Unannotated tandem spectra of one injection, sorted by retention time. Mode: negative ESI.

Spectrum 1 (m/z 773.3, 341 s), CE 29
277.2:100  513.0:10

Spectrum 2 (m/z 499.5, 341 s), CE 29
255.2:100  261.2:79  243.0:46  187.0:17  256.3:10  262.2:6  244.2:4

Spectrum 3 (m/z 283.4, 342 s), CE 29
283.2:100  265.2:81  209.0:18  264.4:13  239.1:12  266.3:8  253.2:5  237.2:4  182.8:3

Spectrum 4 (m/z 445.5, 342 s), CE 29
313.3:100  415.5:39  331.3:23  314.2:21  427.4:15  416.5:14  191.0:13  428.4:6  332.3:6  295.3:5

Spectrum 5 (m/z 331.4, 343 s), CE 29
313.3:100  331.3:28  314.3:23

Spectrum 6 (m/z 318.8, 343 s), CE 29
318.6:100  298.5:63  297.5:12  299.7:10  285.3:4

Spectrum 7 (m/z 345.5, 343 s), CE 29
313.2:100  331.3:32  314.3:22  332.3:8

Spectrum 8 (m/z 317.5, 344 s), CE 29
298.5:100  317.4:22  297.3:20

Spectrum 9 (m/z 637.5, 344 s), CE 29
317.6:100  318.5:96  505.4:10  316.9:10

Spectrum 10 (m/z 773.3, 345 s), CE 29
277.2:100  513.1:9

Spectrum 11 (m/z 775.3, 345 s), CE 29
277.3:100  278.3:13  513.2:8

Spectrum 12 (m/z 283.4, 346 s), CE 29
283.4:100  265.2:76  266.3:19  264.0:3

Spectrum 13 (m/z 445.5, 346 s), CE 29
313.3:100  415.3:38  331.3:22  314.3:22  427.4:14  416.5:13  191.0:11  428.4:5  295.2:5  332.5:5

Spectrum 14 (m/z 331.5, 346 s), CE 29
313.3:100  331.2:29  314.3:19

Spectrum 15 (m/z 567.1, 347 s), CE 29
283.1:100  549.7:9  477.5:8  550.5:4

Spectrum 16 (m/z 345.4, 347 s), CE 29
313.3:100  331.4:33  314.3:23  332.4:9

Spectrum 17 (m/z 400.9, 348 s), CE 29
283.4:100  256.2:58  311.2:49  255.1:48  383.5:43  357.3:40  327.4:37  369.6:28  356.3:27  400.8:24  309.2:19  381.4:18  368.1:16  386.3:16  373.5:15  355.5:13  146.0:12  269.0:12  385.5:11  313.4:10  337.2:10  342.3:10  367.4:10  332.5:10  161.1:9  272.3:9  201.2:8  284.4:8  382.6:7  335.4:7  302.0:6  343.3:6  271.3:6  159.8:6  358.2:6  331.2:5

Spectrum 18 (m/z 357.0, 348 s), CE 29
313.3:100  295.3:19  331.3:18  314.3:17  357.1:8  296.3:4

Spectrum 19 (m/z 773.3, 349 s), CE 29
277.1:100  641.7:31  513.2:9

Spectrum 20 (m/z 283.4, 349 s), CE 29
283.3:100  265.3:87  266.3:17  252.1:6

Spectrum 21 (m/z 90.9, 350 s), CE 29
90.9:100  88.9:2  70.9:1  59.0:1

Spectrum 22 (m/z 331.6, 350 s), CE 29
313.3:100  331.3:28  314.3:23

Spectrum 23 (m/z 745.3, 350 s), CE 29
277.2:100  249.1:47  513.1:9  485.2:5

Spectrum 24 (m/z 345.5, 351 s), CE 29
313.3:100  331.3:31  314.4:23  332.3:9

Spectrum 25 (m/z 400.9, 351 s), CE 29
383.4:100  369.3:94  400.7:79  311.4:57  372.9:55  385.1:46  386.5:41  267.1:40  341.3:36  385.7:36  371.4:33  387.3:32  329.4:29  183.1:28  357.4:26  301.4:25  381.5:25  148.9:24  146.0:23  168.6:21  303.5:21  283.1:21  356.2:21  316.5:19  343.5:18  312.4:16  344.2:15  375.4:15  280.2:15  327.1:14  120.5:13  382.4:13  327.7:12  295.0:11  325.2:10  354.3:10

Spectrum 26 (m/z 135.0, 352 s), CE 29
90.8:100  135.0:10

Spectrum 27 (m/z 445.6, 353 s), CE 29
313.3:100  415.3:38  331.3:20  314.3:20  416.4:15  427.5:14  191.0:12  295.3:5  332.4:5  428.4:5

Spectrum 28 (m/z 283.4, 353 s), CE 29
283.4:100  265.2:64  266.3:21

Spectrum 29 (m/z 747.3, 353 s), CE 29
277.2:100  249.1:51  278.2:13  513.0:8  250.2:6  485.2:6

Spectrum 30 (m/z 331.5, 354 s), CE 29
313.4:100  331.3:27  314.3:21

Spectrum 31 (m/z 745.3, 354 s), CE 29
277.2:100  249.2:47  507.4:33  513.1:10  508.4:7  485.2:6

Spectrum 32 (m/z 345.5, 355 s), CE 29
313.3:100  331.3:32  314.4:21  332.3:8

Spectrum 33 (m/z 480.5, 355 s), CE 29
409.3:100  424.3:71  425.4:18  410.4:18

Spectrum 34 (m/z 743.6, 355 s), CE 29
507.3:100  508.2:18  279.2:8

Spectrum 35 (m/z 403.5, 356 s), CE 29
387.2:100  313.2:73  388.3:34  331.4:18  314.3:16  149.0:11

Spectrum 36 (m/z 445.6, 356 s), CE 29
313.3:100  415.4:38  314.2:21  331.3:19  427.4:14  416.4:13  190.9:12  295.3:5  332.3:5  428.5:5

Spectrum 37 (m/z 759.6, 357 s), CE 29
627.6:100  628.6:38

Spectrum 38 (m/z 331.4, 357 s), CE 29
313.3:100  331.3:31  314.3:25

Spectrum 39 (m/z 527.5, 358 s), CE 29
283.2:100  261.1:64  243.0:32  284.2:16  187.1:15  262.1:6

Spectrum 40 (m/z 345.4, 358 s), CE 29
313.3:100  331.4:32  314.3:23  332.5:7

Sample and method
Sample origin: Nicotiana tabacum
Run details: material: leaf; strain: White Burley; method: LC-MS negative ion mode, Thermo LTQ
Title: M-CMV infected Nicotiana tabacum
